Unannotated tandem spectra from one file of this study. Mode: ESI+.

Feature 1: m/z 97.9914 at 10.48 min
56.965 100
72.937 29
56.942 21
90.948 10

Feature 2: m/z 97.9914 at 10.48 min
56.965 100
72.937 9

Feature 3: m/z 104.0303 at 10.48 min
97.008 100

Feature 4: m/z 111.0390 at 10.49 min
88.004 100
97.010 58

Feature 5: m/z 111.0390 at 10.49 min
88.004 100
97.010 59
99.512 16
106.015 6

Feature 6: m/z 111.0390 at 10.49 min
88.004 100
97.010 63
99.512 14

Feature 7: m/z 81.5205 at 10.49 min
56.965 100
67.510 18
76.515 10

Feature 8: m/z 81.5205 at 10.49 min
56.965 100
67.510 20
76.515 9

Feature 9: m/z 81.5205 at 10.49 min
56.965 100
67.510 20
76.515 11

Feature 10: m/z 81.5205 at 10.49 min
56.965 100
67.510 17
76.515 10

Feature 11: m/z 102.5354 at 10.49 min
90.526 100
81.521 69
102.535 32
97.991 22
102.533 5

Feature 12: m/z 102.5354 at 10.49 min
56.965 100
79.018 32
67.510 18
88.023 18

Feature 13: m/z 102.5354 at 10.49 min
56.965 100
79.018 32
88.023 24

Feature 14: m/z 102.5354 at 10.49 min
56.965 100
79.018 39

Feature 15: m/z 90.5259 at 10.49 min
56.965 100

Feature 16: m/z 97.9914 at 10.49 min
56.965 100
72.937 6
56.943 5

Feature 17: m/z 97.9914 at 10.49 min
56.965 100
72.937 7
87.004 6

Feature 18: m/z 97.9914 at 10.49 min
56.965 100
72.937 6

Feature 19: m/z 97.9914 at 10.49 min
56.965 100
72.937 25
56.943 20
90.948 9

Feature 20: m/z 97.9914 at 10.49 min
56.965 100
87.004 8
72.937 8

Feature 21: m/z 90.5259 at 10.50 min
56.965 100

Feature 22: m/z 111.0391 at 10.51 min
88.004 100
97.010 55

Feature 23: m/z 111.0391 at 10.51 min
88.004 100
97.010 58
99.512 14

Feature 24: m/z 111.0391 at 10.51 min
88.004 100
97.010 66
99.512 15

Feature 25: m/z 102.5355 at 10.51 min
56.965 100
79.018 35
88.023 18
67.510 16

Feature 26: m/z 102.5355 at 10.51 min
56.965 100
79.018 34

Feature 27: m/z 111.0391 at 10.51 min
88.004 100
97.010 53

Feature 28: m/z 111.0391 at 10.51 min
88.004 100
97.010 59
99.512 13
106.015 4

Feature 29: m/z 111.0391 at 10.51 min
88.004 100
97.010 63
99.512 16

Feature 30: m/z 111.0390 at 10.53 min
102.034 100
111.039 9
97.991 7

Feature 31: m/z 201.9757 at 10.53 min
201.976 100
199.975 57

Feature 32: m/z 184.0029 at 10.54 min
184.003 100

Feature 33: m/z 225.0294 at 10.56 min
160.987 100

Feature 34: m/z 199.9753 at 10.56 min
199.975 100

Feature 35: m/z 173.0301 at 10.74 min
102.034 100
110.020 50
167.013 32
154.990 25
125.986 18
111.020 13
111.039 11
113.964 11
97.991 9
139.018 9
145.035 8
147.031 7
169.977 6
112.018 5
139.988 4

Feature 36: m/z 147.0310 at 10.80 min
124.015 100
123.965 19
142.026 14
147.031 10

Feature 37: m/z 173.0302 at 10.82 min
149.941 100
150.014 62
131.930 49
122.019 30
90.903 26
132.004 14
167.951 6

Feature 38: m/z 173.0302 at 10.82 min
150.014 100
149.941 88
122.019 46
131.930 39
132.004 23
90.903 21
99.003 7

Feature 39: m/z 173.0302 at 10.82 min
150.014 100
122.019 46
149.941 46
132.004 22
131.930 22
90.903 12
99.003 7

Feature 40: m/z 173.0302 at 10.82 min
150.014 100
122.019 46
149.941 34
132.004 22
131.930 16
